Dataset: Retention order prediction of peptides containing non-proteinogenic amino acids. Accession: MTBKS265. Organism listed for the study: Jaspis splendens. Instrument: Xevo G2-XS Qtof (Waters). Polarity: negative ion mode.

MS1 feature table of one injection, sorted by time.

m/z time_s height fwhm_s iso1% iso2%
377.281 661 5.5e2 2 - -
299.266 661 3.4e2 1 - -
297.248 662 5.4e2 1 - -
99.932 662 5.1e2 1 - -
295.741 662 3.5e2 1 - -
134.899 662 5.5e2 1 - -
182.990 662 4.4e2 2 - -
637.162 662 5.5e2 1 - -
199.855 662 4.1e2 1 - -
178.998 662 3.3e2 1 - -
115.931 662 4.2e2 1 - -
234.818 663 5.3e2 1 - -
295.745 663 2.8e2 1 - -
236.817 663 2.8e2 1 - -
295.734 663 4.2e2 1 - -
199.813 663 4.5e2 1 - -
117.930 663 4.1e2 1 - -
106.040 663 5.8e2 1 - -
117.927 663 3.4e2 1 - -
277.179 664 6.5e2 2 - -
297.732 664 4.6e2 3 - -
269.212 664 3.7e2 2 - -
182.991 664 5.6e2 1 - -
494.110 664 3.3e2 2 - -
201.805 664 3.6e2 1 - -
201.860 664 6.1e2 1 - -
713.192 664 5.4e2 1 - -
145.928 664 4.5e2 1 - -
199.848 664 4.0e2 1 - -
134.892 664 3.8e2 1 - -
101.939 664 4.9e2 2 - -
263.165 664 3.1e2 3 - -
638.159 664 4.1e2 1 - -
295.734 664 3.3e2 1 - -
297.252 665 2.9e2 1 - -
178.849 665 3.7e2 1 - -
234.823 665 5.1e2 1 - -
102.932 665 4.4e2 1 - -
98.937 665 4.2e2 1 - -
112.984 665 3.9e2 1 - -
199.854 665 3.1e2 0 - -
492.118 665 2.7e2 2 - -
117.927 665 3.1e2 1 - -
713.184 665 5.2e2 2 - -
134.893 665 4.7e2 2 - -
134.901 665 2.6e2 1 - -
178.998 666 5.0e2 2 - -
102.934 666 3.4e2 1 - -
297.728 666 2.7e2 1 - -
182.986 666 4.0e2 1 - -
176.849 666 3.3e2 0 - -
153.868 666 3.2e2 1 - -
299.259 666 4.3e2 2 - -
228.855 666 3.2e2 1 - -
99.931 666 5.4e2 1 - -
89.027 666 3.0e2 0 - -
106.041 667 4.8e2 3 - -
558.116 667 3.9e2 1 - -
487.082 667 2.8e2 1 - -
102.930 667 2.7e2 2 - -
297.733 667 3.6e2 2 - -
377.274 667 4.7e2 1 - -
637.148 667 4.7e2 1 - -
513.066 667 3.8e2 1 - -
714.189 667 3.0e2 2 - -
494.108 667 2.8e2 1 - -
255.821 667 2.6e2 1 - -
182.985 667 6.4e2 0 - -
638.165 667 2.9e2 2 - -
179.003 667 5.1e2 1 - -
234.820 667 4.4e2 1 - -
269.210 667 3.4e2 2 - -
136.891 668 3.0e2 1 - -
277.182 668 5.4e2 4 - -
201.857 668 3.8e2 1 - -
98.945 668 3.0e2 1 - -
297.246 668 3.5e2 2 - -
134.897 668 5.5e2 2 - -
102.933 668 4.0e2 1 - -
299.256 668 3.1e2 1 - -
180.838 668 3.1e2 1 - -
117.928 668 3.6e2 2 - -
178.843 668 5.9e2 5 - -
925.243 668 2.7e2 3 - -
176.844 669 3.8e2 9 - -
638.165 669 3.0e2 1 - -
179.001 669 5.5e2 1 - -
377.276 669 5.0e2 4 - -
263.166 669 3.8e2 1 - -
201.864 669 3.0e2 1 - -
713.188 669 5.3e2 1 - -
200.866 669 6.1e2 1 - -
234.821 669 4.3e2 2 - -
297.733 670 3.3e2 1 - -
494.113 670 2.8e2 2 - -
145.927 670 2.8e2 1 - -
102.934 670 5.1e2 2 - -
637.155 670 4.9e2 3 63 -
378.278 670 2.7e2 1 - -
180.840 670 3.6e2 1 - -
182.991 670 5.4e2 1 - -
199.806 670 4.9e2 1 - -
255.068 670 3.1e2 2 - -
184.864 670 2.8e2 1 - -
176.849 670 2.7e2 1 - -
98.943 671 3.7e2 1 - -
638.174 671 2.7e2 0 - -
106.041 671 4.2e2 1 - -
182.988 671 6.2e2 1 - -
112.986 671 5.6e2 4 - -
125.936 671 2.9e2 1 - -
297.241 671 2.8e2 2 - -
637.158 671 5.6e2 1 - -
713.183 671 3.8e2 1 - -
89.022 671 2.8e2 1 - -
713.202 671 3.8e2 1 - -
98.939 671 6.0e2 0 - -
714.196 672 3.5e2 1 - -
201.861 672 2.7e2 1 - -
637.166 672 2.9e2 1 - -
228.853 672 3.1e2 2 - -
101.946 672 3.0e2 1 - -
144.882 672 2.9e2 1 - -
713.181 672 3.0e2 1 - -
145.928 673 3.2e2 0 - -
637.157 673 4.6e2 2 - -
269.215 673 3.9e2 1 - -
199.805 673 5.3e2 4 - -
234.823 673 3.4e2 1 - -
198.868 673 2.8e2 1 - -
180.842 673 2.8e2 2 - -
106.041 673 6.0e2 1 - -
201.862 673 4.2e2 2 - -
144.935 673 5.2e2 1 - -
347.044 673 3.0e2 1 - -
638.158 673 2.6e2 1 - -
297.740 674 3.5e2 1 - -
199.850 674 3.1e2 2 - -
145.925 674 4.0e2 1 - -
112.985 674 6.4e2 1 - -
228.855 674 3.2e2 1 - -
925.255 674 2.8e2 1 - -
187.941 674 2.9e2 1 - -
297.241 674 2.8e2 1 - -
277.182 674 5.6e2 1 - -
125.928 674 2.8e2 1 - -
269.221 674 3.0e2 1 - -
116.938 675 4.9e2 1 - -
228.851 675 4.3e2 1 - -
269.210 675 2.9e2 1 - -
176.841 675 3.6e2 1 - -
713.188 675 4.4e2 2 42 -
377.272 675 3.6e2 1 - -
182.987 675 3.8e2 1 - -
277.186 675 3.8e2 2 - -
117.928 675 2.9e2 1 - -
145.928 675 2.8e2 1 - -
180.839 675 3.4e2 1 - -
198.866 676 3.0e2 1 - -
234.820 676 4.2e2 1 - -
377.278 676 2.7e2 1 - -
112.984 676 3.6e2 1 - -
102.932 676 4.6e2 1 - -
377.273 676 6.3e2 0 - -
182.989 676 4.9e2 1 - -
234.827 676 3.9e2 1 - -
236.821 676 2.8e2 2 - -
201.862 677 5.4e2 1 - -
178.840 677 3.5e2 2 - -
145.922 677 3.4e2 1 - -
199.810 677 3.4e2 1 - -
98.942 677 2.7e2 1 - -
637.155 677 5.6e2 2 - -
197.806 677 3.7e2 1 - -
299.738 677 2.9e2 1 - -
199.852 677 4.5e2 1 - -
299.255 677 4.1e2 2 - -
134.898 677 3.1e2 1 - -
234.819 677 4.6e2 3 - -
299.261 677 5.2e2 2 - -
195.815 678 5.5e2 2 - -
89.023 678 2.8e2 1 - -
199.861 678 3.7e2 1 - -
102.932 678 4.7e2 1 - -
184.865 678 4.4e2 1 - -
195.808 678 4.1e2 1 - -
178.843 678 4.6e2 1 - -
638.160 678 3.2e2 1 - -
277.185 678 2.9e2 1 - -
145.924 679 4.1e2 0 - -
136.893 679 2.8e2 1 - -
377.277 679 4.4e2 2 - -
182.987 679 5.2e2 1 - -
112.989 679 4.9e2 1 - -
198.866 679 3.7e2 3 - -
255.067 679 2.7e2 1 - -
228.855 679 4.9e2 1 - -
179.005 679 4.1e2 2 - -
102.937 679 4.8e2 1 - -
136.892 679 3.0e2 1 - -
